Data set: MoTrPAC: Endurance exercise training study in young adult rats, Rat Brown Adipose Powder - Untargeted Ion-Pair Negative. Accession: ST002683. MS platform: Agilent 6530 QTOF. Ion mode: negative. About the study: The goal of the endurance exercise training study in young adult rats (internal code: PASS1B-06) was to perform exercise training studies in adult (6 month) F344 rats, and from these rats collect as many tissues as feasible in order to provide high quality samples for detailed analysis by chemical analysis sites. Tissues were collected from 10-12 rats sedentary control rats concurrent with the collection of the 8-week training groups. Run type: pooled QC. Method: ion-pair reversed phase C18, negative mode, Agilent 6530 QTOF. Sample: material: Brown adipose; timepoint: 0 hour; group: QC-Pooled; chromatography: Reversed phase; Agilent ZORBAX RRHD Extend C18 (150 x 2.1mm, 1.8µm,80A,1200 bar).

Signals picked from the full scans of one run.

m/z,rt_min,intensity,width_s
741.782,14.08,1.2e4,10
826.757,14.09,1.1e4,10
327.185,14.11,1.2e4,10
486.858,14.13,1.2e4,12
911.727,14.16,1.2e4,12
571.827,14.18,1.4e4,15
470.239,14.19,1.9e4,13
501.275,14.23,2.7e4,4
982.954,14.23,1.8e4,35
741.774,14.24,1.2e4,15
486.853,14.24,1.2e4,14
146.961,14.26,2.3e4,46
656.801,14.31,1.2e4,15
265.137,14.39,1.4e5,4
529.331,14.39,2.6e4,4
350.111,14.39,1.4e4,4
561.335,14.43,3.9e4,9
297.141,14.44,2.9e5,9
467.089,14.44,1.8e4,9
382.115,14.48,3.4e4,9
552.063,14.48,1.9e4,9
637.038,14.48,1.8e4,9
562.339,14.48,1.4e4,9
722.012,14.48,1.4e4,11
806.986,14.48,1.2e4,10
205.152,14.53,1.8e4,5
334.194,14.58,1.7e4,4
661.253,14.59,4.3e4,5
309.164,14.59,1.5e4,7
683.234,14.59,1.2e4,5
496.277,14.63,1.6e4,4
736.036,14.63,1.4e4,11
311.161,14.64,6.9e5,9
575.358,14.64,9.5e4,9
313.160,14.64,4.0e4,6
577.360,14.64,1.1e4,9
361.177,14.66,4.4e4,4
301.157,14.66,4.2e4,4
481.109,14.66,3.0e4,7
623.326,14.68,1.9e4,8
421.216,14.69,1.5e5,4
312.164,14.69,1.4e5,9
396.136,14.69,7.0e4,9
645.310,14.69,2.4e4,8
566.086,14.69,2.3e4,10
730.284,14.69,1.4e4,9
353.192,14.69,1.3e4,5
815.261,14.69,1.2e4,9
199.166,14.69,1.2e4,5
651.061,14.71,1.8e4,10
360.214,14.71,1.5e4,5
595.289,14.79,6.1e4,5
568.269,14.79,2.5e4,5
522.303,14.79,1.3e4,7
434.237,14.83,2.9e4,5
410.237,14.84,1.5e5,5
450.263,14.84,2.2e4,6
495.214,14.84,1.8e4,5
663.293,14.84,1.2e4,6
325.185,14.86,5.7e5,11
386.237,14.86,1.6e5,4
589.389,14.86,6.5e4,11
410.162,14.86,4.4e4,11
327.190,14.86,4.0e4,11
520.268,14.86,2.4e4,6
495.139,14.86,2.1e4,11
471.215,14.86,1.8e4,4
653.302,14.88,1.3e5,8
293.180,14.88,7.2e4,5
507.273,14.88,5.3e4,6
738.279,14.88,1.2e4,10
557.386,14.88,1.1e4,4
581.321,14.89,5.0e4,5
578.346,14.89,2.2e4,6
476.279,14.89,1.4e4,5
580.117,14.91,1.7e4,11
524.278,14.94,7.3e4,6
609.255,14.94,1.3e4,7
629.321,14.96,4.9e4,5
548.319,14.96,2.3e4,6
626.346,14.96,2.2e4,5
621.304,14.96,1.5e4,6
500.278,14.98,1.9e5,5
585.256,14.98,2.9e4,5
868.517,14.98,1.7e4,7
670.233,14.98,1.2e4,5
279.233,14.98,1.1e4,6
605.321,14.99,2.6e5,5
602.346,14.99,1.4e5,6
690.298,14.99,2.8e4,5
1043.609,14.99,1.6e4,5
1148.651,14.99,1.4e4,4
775.275,14.99,1.3e4,5
860.253,14.99,1.3e4,5
571.289,15.01,8.7e4,4
718.417,15.01,3.5e4,5
1019.610,15.01,1.3e4,5
476.278,15.03,9.6e4,5
1124.652,15.03,1.6e4,4
561.256,15.03,1.3e4,5
581.321,15.04,4.1e5,6
578.347,15.04,2.3e5,6
666.298,15.04,4.3e4,6
1100.652,15.04,3.6e4,4
995.610,15.04,1.4e4,5
1185.629,15.04,1.3e4,5
663.324,15.04,1.2e4,6
836.253,15.06,2.0e4,7
751.276,15.06,1.7e4,6
921.231,15.06,1.2e4,6
362.237,15.08,1.5e5,5
339.200,15.08,1.3e5,12
447.216,15.08,1.6e4,5
603.404,15.08,1.2e4,11
597.305,15.09,7.2e4,5
698.287,15.09,6.8e4,5
695.313,15.09,5.2e4,5
483.274,15.09,2.7e4,5
1028.338,15.09,2.6e4,7
337.206,15.09,1.2e4,6
526.294,15.11,2.2e4,5
595.386,15.13,1.7e4,6
452.278,15.13,1.5e4,5
631.336,15.13,1.1e4,6
557.321,15.14,1.3e5,5
554.347,15.14,6.1e4,5
642.299,15.14,2.3e4,5
727.276,15.14,1.3e4,5
812.253,15.14,1.2e4,5
522.284,15.16,2.8e4,5
388.253,15.18,1.5e5,4
473.230,15.18,2.0e4,4
509.289,15.19,5.8e4,5
572.301,15.19,1.2e4,5
438.269,15.21,1.2e4,5
546.302,15.22,2.7e4,5
255.233,15.22,2.6e4,6
524.319,15.24,7.1e4,5
478.294,15.24,3.1e4,5
301.218,15.24,2.4e4,5
607.337,15.24,2.1e4,5
527.337,15.24,1.3e4,5
716.256,15.24,1.2e4,5
583.337,15.26,2.9e4,5
544.328,15.26,2.8e4,5
580.362,15.26,1.3e4,6
452.279,15.29,1.1e5,5
277.218,15.29,1.0e5,5
947.611,15.29,2.6e4,5
537.256,15.29,1.5e4,6
557.322,15.31,7.5e5,7
554.347,15.31,6.3e5,6
1052.653,15.31,1.4e5,5
642.299,15.31,5.5e4,8
1137.630,15.31,4.0e4,6
1049.678,15.31,3.1e4,5
772.550,15.31,2.8e4,4
639.324,15.31,2.4e4,6
636.349,15.31,2.2e4,6
727.276,15.31,2.2e4,8
480.308,15.31,1.4e4,6
982.991,15.32,1.1e6,3
980.016,15.32,4.4e5,3
227.202,15.32,1.5e5,5
722.533,15.32,3.7e4,4
312.177,15.32,1.3e4,6
309.205,15.32,1.3e4,5
409.237,15.34,1.3e4,6
472.232,15.34,1.2e4,6
550.335,15.36,3.7e4,5
812.254,15.36,2.5e4,9
281.249,15.36,2.1e4,6
897.231,15.36,1.6e4,9
1045.666,15.36,1.4e4,5
572.317,15.36,1.4e4,6
1004.337,15.36,1.3e4,8
599.321,15.37,3.8e4,5
619.319,15.37,1.4e4,6
973.625,15.39,1.7e4,5
321.211,15.39,1.2e4,5
478.294,15.41,2.8e5,6
563.271,15.41,4.6e4,5
648.249,15.41,1.9e4,6
560.299,15.41,1.3e4,4
583.337,15.42,2.4e5,6
580.362,15.42,1.3e5,5
528.309,15.42,2.6e4,5
999.641,15.42,1.9e4,5
1030.352,15.42,1.5e4,9
1104.683,15.42,1.2e4,5
668.314,15.44,2.9e4,6
838.269,15.44,1.8e4,7
753.291,15.44,1.5e4,6
774.565,15.44,1.4e4,5
253.217,15.46,3.0e5,5
338.195,15.46,2.4e4,5
335.221,15.46,2.3e4,5
507.442,15.46,1.4e4,4
923.247,15.46,1.3e4,7
327.233,15.49,1.8e5,5
412.211,15.49,1.7e4,4
413.291,15.51,2.4e4,5
599.321,15.52,6.0e5,5
684.298,15.52,9.2e4,5
769.275,15.52,4.1e4,6
939.230,15.52,1.8e4,6
1024.208,15.52,1.3e4,6
854.253,15.54,2.7e4,6
681.323,15.54,1.6e4,5
436.283,15.56,6.8e4,6
541.326,15.57,1.5e4,6
303.233,15.59,5.8e5,4
388.211,15.59,5.2e4,5
385.236,15.59,3.4e4,5
629.455,15.59,2.0e4,4
607.473,15.59,1.5e4,4
473.283,15.61,7.0e4,5
524.300,15.62,1.1e5,5
609.277,15.62,2.5e4,6
631.259,15.62,1.2e4,6
390.269,15.64,1.4e5,5
571.337,15.64,3.0e4,5
475.247,15.64,1.6e4,5
568.362,15.64,1.5e4,6
462.300,15.66,2.5e4,5
511.305,15.66,1.3e4,5
279.233,15.67,2.1e6,5
559.473,15.67,1.2e5,5
364.211,15.67,9.7e4,5
581.455,15.67,8.7e4,5
361.236,15.67,8.3e4,5
595.319,15.67,1.7e4,5
446.214,15.67,1.4e4,5
571.854,15.71,1.3e4,24
329.249,15.76,1.4e5,5
480.310,15.76,3.4e4,5
621.334,15.77,2.1e4,6
585.352,15.79,2.1e5,6
582.377,15.79,8.7e4,6
670.330,15.79,3.5e4,7
755.307,15.79,2.5e4,7
840.284,15.79,2.4e4,7
925.262,15.79,2.2e4,7
1010.239,15.79,1.4e4,8
267.233,15.82,2.5e4,5
59.015,15.86,1.7e4,8
656.831,15.87,1.2e4,23
741.809,15.87,1.2e4,23
826.787,15.89,1.2e4,22
305.249,15.92,7.5e4,5
552.351,15.92,3.9e4,5
574.333,15.92,1.8e4,5
735.243,15.94,1.6e4,5
283.264,15.94,1.4e4,8
820.220,15.94,1.1e4,5
565.287,15.96,4.2e4,5
650.265,15.96,2.0e4,5
480.310,15.97,2.7e5,6
1003.673,15.97,3.9e4,5
1088.650,15.97,1.3e4,5
562.313,15.97,1.2e4,6
415.306,15.99,2.7e4,5
585.353,16.01,9.1e5,7
582.379,16.01,8.3e5,6
1108.716,16.01,1.5e5,5
670.330,16.01,7.0e4,11
1105.740,16.01,4.1e4,4
664.380,16.01,3.8e4,6
667.355,16.01,3.3e4,8
508.341,16.01,1.4e4,6
1193.693,16.02,3.5e4,7
778.597,16.06,1.7e5,5
755.307,16.06,2.8e4,15
863.574,16.06,1.3e4,5
255.233,16.07,2.2e6,6
511.474,16.07,1.9e5,6
340.211,16.07,7.9e4,7
337.236,16.07,7.5e4,7
533.456,16.07,6.5e4,5
860.600,16.07,1.6e4,5
840.285,16.09,3.8e4,16
925.263,16.09,2.7e4,12
1010.239,16.11,1.7e4,14
1095.217,16.11,1.3e4,14
331.265,16.19,1.7e5,5
804.613,16.19,3.1e4,7
635.502,16.19,1.8e4,5
281.249,16.21,2.9e6,6
563.505,16.21,2.4e5,6
366.227,16.21,1.1e5,7
585.487,16.21,1.1e5,6
363.252,16.21,9.7e4,7
667.489,16.21,1.4e4,6
448.229,16.21,1.4e4,7
670.464,16.21,1.1e4,6
464.315,16.29,2.9e4,5
269.249,16.34,1.9e4,6
623.350,16.41,1.2e4,7
307.265,16.44,8.2e4,5
599.368,16.44,1.1e4,8
470.262,16.46,3.0e4,7
911.765,16.47,1.3e4,82
269.249,16.52,3.7e4,5
978.596,16.56,5.1e4,6
915.599,16.56,2.7e4,6
295.264,16.66,1.5e4,7
417.323,16.74,1.3e4,6
614.355,16.84,4.2e4,6
551.359,16.84,2.7e4,6
283.264,16.84,2.2e4,7
283.265,17.05,1.4e6,6
567.536,17.05,9.3e4,6
368.242,17.05,7.1e4,7
365.268,17.05,6.9e4,7
589.518,17.05,4.7e4,6
951.896,17.05,2.7e4,9
309.280,17.15,2.2e5,6
391.284,17.15,1.6e4,5
394.258,17.15,1.5e4,7
297.280,17.40,1.1e4,6
